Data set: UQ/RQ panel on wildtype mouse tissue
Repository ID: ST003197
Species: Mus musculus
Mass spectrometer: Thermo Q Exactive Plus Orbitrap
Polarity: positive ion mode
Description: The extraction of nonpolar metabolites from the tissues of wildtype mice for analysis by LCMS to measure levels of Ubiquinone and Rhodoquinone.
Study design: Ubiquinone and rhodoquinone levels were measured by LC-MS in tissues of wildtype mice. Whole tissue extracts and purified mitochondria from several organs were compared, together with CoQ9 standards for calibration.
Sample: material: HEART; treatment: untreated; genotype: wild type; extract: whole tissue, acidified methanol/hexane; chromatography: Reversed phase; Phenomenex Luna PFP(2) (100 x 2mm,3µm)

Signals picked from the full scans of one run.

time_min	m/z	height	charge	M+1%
8.29	788.612	1.4e4	-	-
8.29	633.458	1.2e4	-	-
8.29	814.645	1.2e4	-	-
8.29	887.705	1.1e4	-	-
8.29	753.507	1.6e4	-	-
8.30	871.728	2.1e4	-	-
8.30	642.516	1.5e4	-	-
8.30	619.431	1.5e4	-	-
8.30	915.710	1.5e4	-	-
8.30	617.468	1.3e4	-	-
8.30	721.492	1.1e4	-	-
8.30	943.740	1.5e4	-	-
8.30	884.809	2.8e4	-	-
8.30	935.690	2.4e4	-	-
8.30	638.606	1.9e4	-	-
8.31	940.743	1.3e4	-	-
8.31	796.524	1.2e4	-	-
8.31	730.566	1.2e4	-	-
8.31	645.502	1.2e4	-	-
8.31	702.537	1.3e4	-	-
8.31	694.491	2.0e4	-	-
8.31	941.723	1.6e4	1	65
8.31	945.738	1.4e4	-	-
8.31	606.550	1.2e4	-	-
8.31	951.782	1.2e4	-	-
8.32	884.778	2.9e4	-	-
8.32	810.564	1.6e4	-	-
8.32	928.731	1.4e4	-	-
8.32	905.651	1.4e4	1	78
8.32	820.603	1.2e4	-	-
8.32	639.409	1.1e4	-	-
8.32	695.493	2.2e4	-	-
8.32	909.681	3.0e4	-	-
8.32	686.393	2.1e4	-	-
8.32	614.492	1.6e4	-	-
8.33	791.540	1.6e4	-	-
8.33	951.657	1.2e4	-	-
8.33	910.697	1.5e4	-	-
8.33	884.664	1.3e4	-	-
8.33	643.370	1.2e4	-	-
8.33	686.405	2.7e4	-	-
8.33	928.720	1.4e4	-	-
8.33	836.581	1.4e4	-	-
8.33	841.681	1.3e4	-	-
8.33	705.509	1.2e4	-	-
8.33	813.623	1.2e4	-	-
8.33	661.491	1.2e4	-	-
8.33	819.606	1.6e4	-	-
8.34	796.542	1.1e4	-	-
8.34	870.713	2.3e4	-	-
8.34	841.668	1.5e4	-	-
8.34	723.504	1.4e4	-	-
8.34	880.623	1.4e4	-	-
8.34	688.520	1.8e4	-	-
8.34	670.418	1.2e4	-	-
8.35	878.830	2.6e4	-	-
8.35	891.685	1.9e4	-	-
8.35	927.743	1.7e4	-	-
8.35	941.741	1.7e4	-	-
8.35	868.701	1.6e4	-	-
8.35	880.605	1.3e4	-	-
8.35	909.692	2.9e4	-	-
8.35	723.510	1.9e4	-	-
8.35	677.479	1.9e4	-	-
8.35	647.471	1.6e4	-	-
8.35	943.723	1.4e4	-	-
8.35	924.784	1.3e4	-	-
8.35	906.846	1.2e4	-	-
8.35	793.591	1.2e4	-	-
8.35	621.438	2.4e4	-	-
8.36	845.618	1.1e4	-	-
8.36	939.742	2.5e4	-	-
8.36	686.391	2.4e4	-	-
8.36	910.697	2.0e4	-	-
8.36	951.689	1.2e4	-	-
8.36	761.579	1.2e4	-	-
8.36	633.458	1.2e4	-	-
8.37	614.488	1.7e4	-	-
8.37	702.533	1.6e4	-	-
8.37	696.497	1.5e4	-	-
8.37	905.634	2.0e4	-	-
8.37	639.419	1.4e4	-	-
8.37	811.567	1.2e4	-	-
8.38	642.507	1.4e4	-	-
8.38	940.746	1.3e4	-	-
8.38	889.651	1.7e4	-	-
8.38	887.689	1.3e4	-	-
8.38	693.468	1.7e4	-	-
8.38	677.472	1.6e4	-	-
8.38	941.739	1.5e4	-	-
8.38	801.594	1.4e4	-	-
8.38	810.552	1.5e4	-	-
8.38	774.582	1.2e4	-	-
8.39	884.661	1.4e4	-	-
8.39	949.661	1.4e4	-	-
8.39	931.671	1.2e4	-	-
8.39	883.670	1.7e4	-	-
8.39	924.757	1.2e4	-	-
8.39	901.766	1.5e4	-	-
8.39	810.566	1.2e4	-	-
